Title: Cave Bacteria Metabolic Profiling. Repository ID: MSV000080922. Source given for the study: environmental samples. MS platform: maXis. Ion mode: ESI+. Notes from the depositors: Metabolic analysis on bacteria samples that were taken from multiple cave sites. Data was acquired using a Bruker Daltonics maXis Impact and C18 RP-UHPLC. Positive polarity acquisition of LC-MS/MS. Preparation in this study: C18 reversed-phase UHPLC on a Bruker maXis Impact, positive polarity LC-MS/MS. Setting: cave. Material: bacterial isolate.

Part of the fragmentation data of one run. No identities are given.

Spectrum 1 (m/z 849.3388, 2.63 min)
strong (>30%): 231.0963 242.1476 245.0741 262.0995 346.1203 358.1573 457.1510 475.1603 588.2443 849.3389

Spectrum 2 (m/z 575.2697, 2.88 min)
strong (>30%): 120.0782 215.1341 217.1280 226.1133 231.0922 245.1231 331.1538 428.2042
medium (5-30%): 429.2053 575.2688

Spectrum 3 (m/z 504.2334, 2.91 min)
strong (>30%): 86.0943 129.0991 173.1252 188.0695 197.1230 201.1174 215.1344 233.0893 244.1228 261.0829

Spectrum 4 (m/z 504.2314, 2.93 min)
strong (>30%): 84.0425 102.0521 130.0467 148.0564 197.1227 241.0756 259.0845 263.1308
medium (5-30%): 129.0994 225.1170

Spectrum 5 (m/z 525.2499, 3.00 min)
strong (>30%): 147.0721 244.1215
medium (5-30%): 110.0677 130.0451 183.1430 197.1225 217.1116 227.0963 245.1238 314.1610

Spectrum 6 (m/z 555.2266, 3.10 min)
strong (>30%): 245.1052
medium (5-30%): 120.0770 136.0716 183.1435 211.1371 246.1079 283.1340
weak (<5%): 137.0742 148.0554 244.1204

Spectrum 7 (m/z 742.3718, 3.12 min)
strong (>30%): 169.1276 284.1141 331.1490 383.1788 496.2581 742.3716
medium (5-30%): 197.1211 226.1109 397.1936 468.2635

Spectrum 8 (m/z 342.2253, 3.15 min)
strong (>30%): 229.1460
medium (5-30%): 86.0937 183.1421 230.1488
weak (<5%): 84.0778 120.0774 129.0974 132.0967 211.1372 215.1320

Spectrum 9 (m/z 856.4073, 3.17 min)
strong (>30%): 284.1132 397.1922 643.3048
medium (5-30%): 186.1163 369.1983 398.1942 496.2563 610.2938 644.3072 856.4059

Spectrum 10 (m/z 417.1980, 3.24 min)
strong (>30%): 127.0825 155.0766
medium (5-30%): 116.0667 120.0770 156.0790 172.1094 217.1280 274.1447 302.1382
weak (<5%): 128.0847

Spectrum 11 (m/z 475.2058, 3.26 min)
strong (>30%): 171.0708 229.1476
medium (5-30%): 183.1427 219.0723 230.1497
weak (<5%): 104.0492 153.0607 159.0536 172.0739 263.1307

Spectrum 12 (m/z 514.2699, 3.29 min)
strong (>30%): 229.1473
medium (5-30%): 159.0714 183.1435 187.0652 213.1153 230.1506
weak (<5%): 197.1249 214.1190 215.1275 229.1101

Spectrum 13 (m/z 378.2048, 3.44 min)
strong (>30%): 86.0972 120.0826 157.0629 167.0849 175.0735 183.1503 212.1057 229.1572 263.1428 309.1476

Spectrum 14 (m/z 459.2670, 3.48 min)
strong (>30%): 263.1432 360.1973
medium (5-30%): 126.0571 169.1360 197.1314 264.1458 361.1992
weak (<5%): 98.0615 195.1160 229.1585

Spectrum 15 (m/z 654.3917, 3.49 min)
strong (>30%): 427.2617
medium (5-30%): 183.1523 200.1425 211.1474 228.1384 229.1580 308.2013 326.2119 330.2069 428.2646

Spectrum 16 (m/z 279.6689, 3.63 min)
strong (>30%): 120.0814 171.1496 182.1180
medium (5-30%): 98.0598 103.0546 121.0840 126.0552 169.1330 199.1459 263.1414

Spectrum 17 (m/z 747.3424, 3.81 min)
strong (>30%): 244.1671 357.1126 747.3422
medium (5-30%): 129.1028 147.1137 226.1557 229.1558 232.0651 245.1694 329.1180

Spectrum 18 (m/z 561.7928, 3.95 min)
strong (>30%): 136.0779 217.1370 235.1477 263.1432
medium (5-30%): 230.1174 245.1324 264.1455 360.1970 361.2012 527.3017

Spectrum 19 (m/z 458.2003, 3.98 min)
strong (>30%): 229.1573
medium (5-30%): 110.0726 129.1024 154.0504 183.1510 202.0539 211.1465 230.1598 263.1413 360.1958

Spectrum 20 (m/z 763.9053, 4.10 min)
strong (>30%): 244.1312
medium (5-30%): 147.0768 217.1346 229.1564 245.1319 263.1410 326.2079 337.2263 365.2192 656.3288

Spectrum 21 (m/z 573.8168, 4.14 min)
strong (>30%): 116.0710 120.0805 171.1505 183.1513 217.1345 229.1557 361.1942 426.2176 474.7468 475.2495

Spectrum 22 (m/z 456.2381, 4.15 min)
strong (>30%): 136.0770
medium (5-30%): 110.0733 116.0718 120.0837 137.0808 229.1559 235.1452 292.1254 405.2131 439.2010

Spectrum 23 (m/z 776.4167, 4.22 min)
strong (>30%): 229.1528 230.1108 245.1117 583.3205
medium (5-30%): 197.1271 217.1299 296.1923 326.2042 360.1881 725.4084

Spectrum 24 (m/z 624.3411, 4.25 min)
strong (>30%): 212.1030 229.1550 622.0304
medium (5-30%): 167.0812 183.1505 230.1580 281.1499 302.1496 309.1454 395.1913

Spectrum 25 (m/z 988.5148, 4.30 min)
strong (>30%): 988.5148
medium (5-30%): 245.1284 337.2238 360.1908 365.2182 480.2810 482.2964 724.4013 726.4157 986.5339

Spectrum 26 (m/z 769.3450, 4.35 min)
strong (>30%): 473.2703 769.3434
medium (5-30%): 199.1410 229.1530 245.1235 263.1351 360.1870 474.2719 672.2906
weak (<5%): 233.1256

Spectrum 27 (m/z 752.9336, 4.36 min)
strong (>30%): 263.1357 360.1870
medium (5-30%): 183.1477 211.1416 233.1245 234.1291 264.1386 361.1897 638.3417 751.4205

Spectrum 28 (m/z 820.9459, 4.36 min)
strong (>30%): 200.1366 263.1355 360.1871 707.3845 707.8856
medium (5-30%): 228.1311 229.1503 361.1907 708.3847 708.8876

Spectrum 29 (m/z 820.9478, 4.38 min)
strong (>30%): 200.1387 263.1366 360.1883 707.3829 707.8855
medium (5-30%): 155.1160 183.1478 228.1314 361.1905 708.3871

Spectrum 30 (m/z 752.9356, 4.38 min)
strong (>30%): 263.1363 360.1882
medium (5-30%): 197.1273 264.1404 361.1914
weak (<5%): 195.1113 211.1435 308.1942 638.3462 751.4258

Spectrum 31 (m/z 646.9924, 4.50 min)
strong (>30%): 110.0702 120.0796 226.1180 229.1524 235.1169 266.1223 331.1588 363.1754 419.7182 428.2113

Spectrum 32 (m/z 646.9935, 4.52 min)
strong (>30%): 120.0805 183.1485 226.1185 229.1521 235.1167 266.1246 278.1497 331.1595 363.1763 428.2131

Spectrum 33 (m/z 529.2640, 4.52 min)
strong (>30%): 227.1175 255.1121
medium (5-30%): 130.0642 228.1213 229.1545 256.1152 283.1074 284.1104
weak (<5%): 120.0781 155.0792

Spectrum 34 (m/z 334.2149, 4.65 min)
strong (>30%): 334.2146
medium (5-30%): 104.0660 110.0721 120.0815 130.1058 144.0848 154.9703 162.0626 219.1749 331.2113

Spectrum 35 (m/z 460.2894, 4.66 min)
strong (>30%): 120.0837 127.0897 130.0653 183.1506 229.1563 256.2421 280.1496 312.1973 460.2848
medium (5-30%): 168.0720

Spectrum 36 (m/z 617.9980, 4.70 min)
strong (>30%): 147.0792 244.1351 266.1310 296.1650 314.6608 341.1888 342.1902 363.1836
medium (5-30%): 110.0728 419.7295

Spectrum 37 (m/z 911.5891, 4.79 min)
strong (>30%): 256.2372 911.5889
medium (5-30%): 116.0700 136.0792 197.1283 213.1240 229.1567 230.1151 244.1261 257.2371

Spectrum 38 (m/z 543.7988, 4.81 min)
strong (>30%): 116.0692 136.0730 155.0802 229.1514 233.1352 358.1809
medium (5-30%): 213.0881 217.1319 369.1940 448.2261

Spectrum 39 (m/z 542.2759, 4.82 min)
strong (>30%): 116.0722 155.0840 213.0855 229.1549 233.1412 240.1678 245.1257 261.1330 337.2238 505.2464

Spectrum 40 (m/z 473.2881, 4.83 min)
strong (>30%): 256.2355
medium (5-30%): 110.0697 120.0792 155.0804 200.1010 254.2572 257.2415 363.2694 381.2827 382.2821

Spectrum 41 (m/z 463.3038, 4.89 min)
strong (>30%): 256.2352 381.2827
medium (5-30%): 86.0960 200.1013 201.0852 211.1433 254.2555 257.2369 363.2705 382.2839

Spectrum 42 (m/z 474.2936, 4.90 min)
strong (>30%): 256.2350 257.2372 474.2923
medium (5-30%): 365.7451 374.7453 381.2894 416.7697 429.7733 438.7737 449.2300

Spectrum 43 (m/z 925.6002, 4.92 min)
strong (>30%): 925.5977
medium (5-30%): 141.0768 211.1401 244.1755 256.2354 257.2409 341.1798 360.1876 745.4043 921.9992

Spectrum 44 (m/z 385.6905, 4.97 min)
strong (>30%): 130.0645 159.0917
medium (5-30%): 110.0719 132.0811 142.0627 240.1289 280.0929 298.1046 309.1180 315.1330

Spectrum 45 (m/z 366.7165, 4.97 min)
strong (>30%): 130.0643 132.0811 144.0791 146.0592 159.0922 170.0581 188.0696
medium (5-30%): 131.0700 200.1021 205.0986

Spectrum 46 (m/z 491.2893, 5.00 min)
strong (>30%): 101.0685 110.0707 129.1018 171.0821 201.1189 217.1296 229.1516 256.2390 446.7728 491.2888

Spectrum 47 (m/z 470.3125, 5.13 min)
strong (>30%): 284.2671
medium (5-30%): 152.1032 172.1041 200.1027 211.1444 214.1131 230.1100 282.2834 285.2687 409.3140

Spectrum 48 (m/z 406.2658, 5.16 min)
strong (>30%): 406.2662
medium (5-30%): 222.1242 246.1184 264.1304
weak (<5%): 84.0801 110.0713 130.0843 209.1253 265.1333 388.2491

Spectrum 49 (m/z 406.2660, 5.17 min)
strong (>30%): 406.2665
medium (5-30%): 246.1201 264.1313
weak (<5%): 110.0690 116.0315 129.1020 133.0323 197.1292 222.1204 265.1331

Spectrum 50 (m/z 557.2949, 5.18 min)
strong (>30%): 263.1384 360.1888
medium (5-30%): 84.0794 120.0822 129.1013 229.1488 244.1333 280.1415 295.1640 319.1467

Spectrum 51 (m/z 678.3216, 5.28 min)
strong (>30%): 183.1492 211.1437 325.1291 326.1300 353.1229
medium (5-30%): 116.0688 229.1547 258.0505 326.2058 450.1763

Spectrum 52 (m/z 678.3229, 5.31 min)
strong (>30%): 183.1494 211.1437 325.1282 353.1225
medium (5-30%): 116.0695 258.0513 326.1304 326.2059 354.1276 450.1764

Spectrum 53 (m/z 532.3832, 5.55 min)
strong (>30%): 532.3780
medium (5-30%): 129.1003 172.0931 183.1436 211.1378 229.1541 247.1228 318.1001 414.1212 421.3072

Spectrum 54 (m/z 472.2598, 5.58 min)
strong (>30%): 91.0561 104.0525 110.0697 130.0643 137.1306 182.0959 188.0697 200.0712 217.0960 324.1949

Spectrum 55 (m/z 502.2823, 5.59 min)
strong (>30%): 113.0690 123.1147 130.0633 144.0812 175.0531 200.0701 202.0874 217.0988 266.1910 324.1947

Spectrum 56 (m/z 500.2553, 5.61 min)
strong (>30%): 106.0500 113.0700 130.0642 144.0811 159.0923 175.0526 202.0880 266.1898 300.1317 324.1953

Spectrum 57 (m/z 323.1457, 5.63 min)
strong (>30%): 323.1461
medium (5-30%): 95.0576 110.0706 113.0669 120.0846 154.0852 181.0649 251.1253 251.1704 267.1074

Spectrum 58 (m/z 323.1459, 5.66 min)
strong (>30%): 323.1436
medium (5-30%): 84.0820 86.0579 109.1043 154.0898 155.0844 172.0919 198.1336 249.0982 251.1230

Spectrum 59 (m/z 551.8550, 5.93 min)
strong (>30%): 130.0652 136.0756 159.0920 184.2052
medium (5-30%): 129.1031 170.0612 185.1637 249.1567 264.1338 543.3408

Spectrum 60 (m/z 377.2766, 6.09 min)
strong (>30%): 86.0615 153.1003 154.0867 172.0962
medium (5-30%): 155.0891 171.1136 239.1368 257.1474 323.2070 324.1896

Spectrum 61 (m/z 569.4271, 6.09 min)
strong (>30%): 104.0706 153.1022 154.0868 172.0964 189.1224 257.1479 274.1776 341.2193 342.1977 569.4263

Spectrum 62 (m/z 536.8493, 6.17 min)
strong (>30%): 120.0816 129.1029 159.0917 170.1894 172.0999
medium (5-30%): 86.0940 170.0568 286.1498 464.8203 514.3381

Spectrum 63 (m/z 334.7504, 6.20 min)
strong (>30%): 153.1022 154.0863 172.0974
medium (5-30%): 86.0603 155.0909 171.1148 173.1000 239.1388 257.1496 324.1890

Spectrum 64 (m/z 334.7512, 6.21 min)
strong (>30%): 86.0603 154.0869 172.0973
medium (5-30%): 87.0648 153.1023 155.0912 171.1117 189.1236 239.1374 256.1628

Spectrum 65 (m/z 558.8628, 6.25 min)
strong (>30%): 129.1023 130.0643 136.0751 159.0919 198.2225
medium (5-30%): 185.1659 264.1342 536.3517 536.8505 550.3533

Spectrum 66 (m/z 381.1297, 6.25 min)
strong (>30%): 381.1306
medium (5-30%): 54.9331 119.0747 172.0977 215.0190 219.1014 219.1677 271.7667 319.1153 331.2193

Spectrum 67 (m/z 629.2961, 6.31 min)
strong (>30%): 130.0643 140.0346
medium (5-30%): 135.1163 187.1492 234.1139 280.1387 353.1524 366.2411 402.2638 531.3204

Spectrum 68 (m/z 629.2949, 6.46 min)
strong (>30%): 130.0654
medium (5-30%): 122.1052 131.0705 136.1169 140.0334 173.1343 291.1927 366.2434 384.2540 487.2987

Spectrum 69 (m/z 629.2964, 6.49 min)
strong (>30%): 130.0656 234.1148
medium (5-30%): 95.0851 140.0344 147.1160 243.1183 247.2067 289.2152 384.2470 627.3192

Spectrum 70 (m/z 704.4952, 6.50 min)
strong (>30%): 704.4933
medium (5-30%): 89.0606 172.0955 207.0269 218.1673 376.9652 404.0137 419.7505 437.1976 446.1567

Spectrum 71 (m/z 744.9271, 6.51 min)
strong (>30%): 195.0022 342.1991
medium (5-30%): 101.0707 176.9881 212.1646 213.1622 214.1557 295.1392 331.1389 359.0218

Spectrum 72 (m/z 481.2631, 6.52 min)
strong (>30%): 481.2632
medium (5-30%): 106.0512 121.0966 247.0799 289.1493 307.1290 312.1343 324.6796 463.6920 479.2784

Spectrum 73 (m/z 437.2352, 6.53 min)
strong (>30%): 437.2354
medium (5-30%): 81.0747 101.0692 140.0647 147.1052 155.0774 204.9871 211.1488 245.0842 341.2401

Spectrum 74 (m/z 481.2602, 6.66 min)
strong (>30%): 481.2616
medium (5-30%): 89.0606 212.0914 215.1419 261.1348 307.1322 308.2934 312.0955 354.1791 359.2663

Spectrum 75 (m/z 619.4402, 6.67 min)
strong (>30%): 619.4402
medium (5-30%): 159.0939 269.9353 329.9603 415.9648 455.9875 540.0093 558.0202
weak (<5%): 293.2090 331.9569

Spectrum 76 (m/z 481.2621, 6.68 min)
strong (>30%): 481.2618
medium (5-30%): 142.9637 172.0993 184.0869 220.1713 271.0600 305.0282 308.2951 347.1292 373.1656

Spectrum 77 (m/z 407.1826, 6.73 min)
strong (>30%): 296.1472 407.1832
medium (5-30%): 130.0860 159.1158 162.0656 193.1112 232.1487 307.1949 309.2050 339.1938

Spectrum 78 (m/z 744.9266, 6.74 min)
strong (>30%): 195.0037
medium (5-30%): 97.1007 159.0928 212.1650 213.1597 243.1393 429.2357 439.2473 551.5051 555.3544

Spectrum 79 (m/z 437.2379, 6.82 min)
strong (>30%): 437.2355
medium (5-30%): 151.0395 151.1187 211.1449 252.1679 282.9234 288.2265 364.7472 435.2751 435.3184

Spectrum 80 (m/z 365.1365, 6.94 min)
strong (>30%): 365.1364
medium (5-30%): 91.0604 107.0506 121.1033 122.1050 126.9763 135.0942 281.0942 293.1622 327.1925

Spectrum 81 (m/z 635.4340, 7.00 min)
strong (>30%): 635.4368
medium (5-30%): 102.0529 107.9718 216.1407 229.1334 298.1489 309.0903 365.1360 381.1185 633.4565

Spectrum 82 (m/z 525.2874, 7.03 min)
strong (>30%): 525.2872
medium (5-30%): 172.1037 254.0990 257.1384 261.1222 296.0244 311.1133 381.1337 467.1959 523.4649

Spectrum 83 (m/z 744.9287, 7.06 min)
strong (>30%): 195.0032
medium (5-30%): 184.1007 185.1632 212.1630 342.1964 497.9071 551.5000 552.5273 574.4977 660.3951

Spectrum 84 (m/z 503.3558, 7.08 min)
strong (>30%): 503.3564
medium (5-30%): 86.0974 89.0607 121.1054 171.1375 187.1230 217.1247 228.1570 263.0596 478.8080

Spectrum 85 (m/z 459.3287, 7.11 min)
strong (>30%): 459.3299
medium (5-30%): 103.9998 117.0663 172.1010 233.7356 237.9759 299.2307 310.2687 394.2212 422.0795

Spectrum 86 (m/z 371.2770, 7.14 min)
strong (>30%): 371.2769
medium (5-30%): 95.0841 109.0610 148.1099 161.0955 191.1689 196.0117 269.0480 283.2543 328.2302

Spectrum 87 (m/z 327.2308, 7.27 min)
strong (>30%): 327.2297
medium (5-30%): 86.0591 87.0408 104.0751 135.1123 159.1339 173.0859 178.9828 190.1757 210.0964

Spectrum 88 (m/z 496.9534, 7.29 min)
strong (>30%): 158.0899 159.0901 170.0922 188.1096 214.1639 215.1425 243.1348 253.1729 301.1515 313.1364

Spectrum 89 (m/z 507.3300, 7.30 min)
strong (>30%): 507.3317
medium (5-30%): 142.0608 152.0870 213.0048
weak (<5%): 122.9456 158.0793 212.1469 346.1419 357.7091 372.2469

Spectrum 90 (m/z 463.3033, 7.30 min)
strong (>30%): 463.3036
medium (5-30%): 172.0954 215.0870 377.1928 407.2058
weak (<5%): 164.9172 209.1292 378.1944 405.8188 411.1944

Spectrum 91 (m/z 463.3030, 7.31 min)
strong (>30%): 463.3028
medium (5-30%): 97.1022 110.0640 112.0499 119.0839 168.1085 217.0768 248.1687 337.1582 345.2398

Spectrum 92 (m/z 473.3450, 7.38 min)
strong (>30%): 473.3487
medium (5-30%): 145.1020 287.1226 299.1701 324.2298 345.2336 370.4422 414.2579 416.2861 453.3423

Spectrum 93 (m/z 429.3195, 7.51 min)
strong (>30%): 429.3199
medium (5-30%): 311.2982 371.1927
weak (<5%): 105.0408 159.1241 183.0428 250.9139 289.9961 324.3181 418.2633

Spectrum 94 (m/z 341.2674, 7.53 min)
strong (>30%): 341.2679
medium (5-30%): 130.0645
weak (<5%): 123.1157 157.1020 163.0497 179.0443 214.1207 218.0127 339.2045 339.3089

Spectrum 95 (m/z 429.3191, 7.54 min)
strong (>30%): 311.2946 429.3216
medium (5-30%): 90.9809 116.0710 168.1142 172.0928 210.8667 271.1257 302.1492 427.0946

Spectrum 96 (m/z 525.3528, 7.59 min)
strong (>30%): 525.3513
medium (5-30%): 158.0826 172.1023 189.1602 254.0965 301.1424 319.2308 326.8549 389.2535 447.2970

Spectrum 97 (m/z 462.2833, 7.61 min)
strong (>30%): 208.1351 462.2845
medium (5-30%): 163.1112 168.0187 181.1243 209.1393 216.0954 290.1332 321.2487 350.1575

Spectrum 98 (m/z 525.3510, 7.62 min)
strong (>30%): 525.3484
medium (5-30%): 102.0752 124.1190 172.0954 232.1254 240.0850 270.1585 277.2056 322.1889 507.1143

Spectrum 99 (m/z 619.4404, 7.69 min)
strong (>30%): 619.4400
medium (5-30%): 289.9452 331.9538 333.2361 376.2443 413.9764 475.9893 477.9897 527.4493 540.0091

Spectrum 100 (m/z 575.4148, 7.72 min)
strong (>30%): 575.4136
weak (<5%): 124.0946 223.1018 283.9948 291.1885 295.0648 347.1896 491.2020 514.3196 556.4050
